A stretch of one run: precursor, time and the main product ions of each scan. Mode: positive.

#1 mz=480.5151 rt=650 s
strong (>30%): 441.297 442.299
medium (5-30%): 117.069 157.074 175.032 201.066 226.251 242.284 253.130 271.150 297.154 307.340 385.472 439.141 443.313 477.321 478.483
weak (<5%): 123.117 141.124 344.976 439.276 478.312

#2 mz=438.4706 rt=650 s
strong (>30%): 141.127 161.112 167.042 171.002 176.063 188.984 214.243 214.264 243.211 243.301 300.966 306.013 315.158 329.692 339.972 365.196 371.165 397.240 435.353 436.306

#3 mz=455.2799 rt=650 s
strong (>30%): 189.011 231.094 258.274 315.157 353.209 411.328 413.268 414.262 452.816 453.212 455.275
medium (5-30%): 220.934 373.266 437.208 453.298

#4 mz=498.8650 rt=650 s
strong (>30%): 226.950 455.311 456.313
medium (5-30%): 116.057 122.099 139.073 158.960 175.027 205.080 283.266 294.934 337.260 362.926 398.152 456.378 457.134 463.269 463.445 496.266 496.328 497.238 497.332

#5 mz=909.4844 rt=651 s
strong (>30%): 537.225 555.235 581.213 587.262 613.239 631.250 632.254
medium (5-30%): 226.951 511.247 512.250 513.229 538.228 556.237 557.241 569.248 571.231 582.218 588.266 599.219 614.240 633.260
weak (<5%): 430.914

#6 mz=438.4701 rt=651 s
strong (>30%): 186.887 197.225 239.151 239.172 242.286 243.279 273.099 300.955 315.160 322.865 323.247 329.176 343.179 359.165 369.241 371.155 372.166 392.027 392.287 419.353 436.418
medium (5-30%): 214.254

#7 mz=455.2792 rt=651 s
strong (>30%): 166.077 232.090 248.144 250.916 252.975 263.125 300.977 315.160 371.163 413.260 414.263 419.259 437.375 439.249 453.210 453.274 453.335

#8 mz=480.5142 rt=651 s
strong (>30%): 441.297 442.298
medium (5-30%): 91.055 142.938 149.136 258.271 269.162 315.157 348.811 371.163 398.967 441.541 477.305 477.417 478.320
weak (<5%): 228.268 242.284 243.198 343.013 424.215 445.379 465.447

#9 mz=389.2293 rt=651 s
strong (>30%): 133.100 149.023 242.925 259.180 267.112 291.220 295.196 295.220 303.242 305.161 327.190 333.198 342.236 344.219 359.209 361.328 371.226 373.223 374.237 375.233 387.203 387.338

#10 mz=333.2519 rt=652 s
strong (>30%): 107.967 157.005 225.163 273.142 275.162 331.139 331.204 331.233 331.262

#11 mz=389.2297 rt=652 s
strong (>30%): 149.029 184.891 286.140 289.905 321.211 323.211 329.237 359.232 374.241 375.235
medium (5-30%): 252.969 259.129 272.968 284.151 319.869 331.143 333.264 359.207 360.218 371.225 374.294 387.244

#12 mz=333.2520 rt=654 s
strong (>30%): 91.053 110.015 129.987 197.975 201.224 220.184 245.107 283.099 291.164 295.161 331.097 331.205 331.291
medium (5-30%): 162.908 265.971 331.170

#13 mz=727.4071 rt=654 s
strong (>30%): 136.114 137.114 177.123 226.948 247.120 263.170 265.110 271.045 299.219 314.105 331.204 413.268 468.328 532.866 679.373 685.437 686.436 686.479 687.477 723.478 725.485 725.537

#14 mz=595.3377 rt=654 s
strong (>30%): 205.089 223.133 226.949 234.129 252.874 252.896 254.277 281.938 300.156 306.901 309.104 321.208 343.216 375.277 465.523 566.621 574.486 577.718 578.627 583.870 592.443 593.290

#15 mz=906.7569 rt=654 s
strong (>30%): 537.225 555.234 581.216 587.264 613.239 631.252 632.254
medium (5-30%): 226.952 511.245 512.247 538.227 539.234 556.239 557.230 569.250 571.232 582.219 588.265 599.224 614.239 633.256 903.573

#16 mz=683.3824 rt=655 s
strong (>30%): 150.127 158.964 175.955 180.114 215.147 216.925 249.107 250.119 320.883 361.230 379.923 447.910 489.407 513.346 539.343 616.469 632.253 664.464 680.464 681.377 681.453 681.488

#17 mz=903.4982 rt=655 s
strong (>30%): 537.226 555.235 581.212 587.260 631.251
medium (5-30%): 158.964 226.952 283.270 511.247 514.243 538.250 541.248 556.240 566.893 571.241 572.232 599.224 613.240 625.254 702.857 833.520 838.843

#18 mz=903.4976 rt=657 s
strong (>30%): 537.224 555.233 581.211 587.259 613.236 631.251
medium (5-30%): 197.077 226.952 226.978 283.270 455.306 469.328 475.371 485.287 511.245 533.262 538.222 566.885 569.248 571.223 838.830 901.553

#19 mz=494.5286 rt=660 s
strong (>30%): 455.311 491.292
medium (5-30%): 158.965 171.007 194.122 215.010 226.950 271.330 273.113 298.205 353.359 395.723 409.153 435.767 455.106 456.318 456.405 473.803 477.296 491.343 492.356 492.553

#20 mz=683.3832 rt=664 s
strong (>30%): 97.100 151.135 158.963 223.129 226.943 233.114 261.124 273.151 291.149 291.156 301.126 305.177 343.224 515.351 515.734 532.364 555.402 618.582 679.426 680.488 681.382 681.457

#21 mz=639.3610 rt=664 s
strong (>30%): 133.091 158.074 177.150 226.955 262.255 271.078 281.265 284.271 287.164 302.180 312.184 361.159 375.122 432.952 491.726 513.288 569.308 570.312 594.437 597.429 635.380 637.354

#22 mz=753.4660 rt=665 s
strong (>30%): 226.953 319.229 339.178 344.239 348.291 376.283 400.229 401.231 430.912
medium (5-30%): 153.137 158.964 202.122 219.099 363.935 399.277 436.776 611.391 621.850 750.519 750.905 751.487 751.584

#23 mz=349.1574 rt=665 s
strong (>30%): 141.068 163.088 213.042 307.239 330.057 335.268 347.123 347.166 347.239 347.268

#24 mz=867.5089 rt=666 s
strong (>30%): 438.502 439.501 441.297 455.308 591.261 592.261 865.606
medium (5-30%): 177.067 226.948 229.145 231.140 262.151 297.182 363.191 437.179 437.358 439.324 478.430 593.267 649.421 835.539 865.562

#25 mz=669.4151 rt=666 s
strong (>30%): 125.134 158.964 283.258 305.258 311.294 337.168 567.876 621.260 666.479 666.970 667.400 667.469 669.406
medium (5-30%): 115.112 128.147 205.126 288.176 294.219 302.210 363.939 445.358 448.748

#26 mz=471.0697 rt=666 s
strong (>30%): 116.051 172.118 265.963 286.028 397.176 468.301 469.247 469.298 469.324 469.385
medium (5-30%): 128.145 142.071 153.014 173.118 197.965 238.951 270.972 302.930 383.225 401.095 455.321 467.813

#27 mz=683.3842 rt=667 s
strong (>30%): 175.111 181.087 202.187 234.120 273.143 275.159 281.935 289.137 293.172 311.929 312.091 330.176 344.222 344.252 358.215 435.288 481.904 555.381 566.885 573.912 681.456 681.536

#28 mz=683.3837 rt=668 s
strong (>30%): 135.005 150.128 165.132 182.088 199.133 226.950 234.116 260.210 273.148 273.185 275.139 287.161 290.169 304.265 359.221 377.213 444.352 555.367 556.364 597.390 650.447 681.467

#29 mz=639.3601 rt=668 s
strong (>30%): 162.051 206.091 232.977 275.162 283.258 300.970 329.244 347.220 361.163 371.198 499.904 504.880 507.163 542.198 569.322 569.747 570.307 598.538 604.369 620.463 637.350 637.430

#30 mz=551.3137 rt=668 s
strong (>30%): 130.159 163.147 179.067 188.102 203.108 226.958 261.176 295.241 296.326 313.803 326.270 430.921 477.253 481.256 482.263 485.788 493.395 520.330 548.618 549.208 549.347 549.410

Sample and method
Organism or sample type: Cyanobacteria
MS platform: maXis
Preparation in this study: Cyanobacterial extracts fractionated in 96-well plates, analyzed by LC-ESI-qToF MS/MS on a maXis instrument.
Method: LC-ESI-qToF MS/MS, maXis
Title: Cyanobacteria
Repository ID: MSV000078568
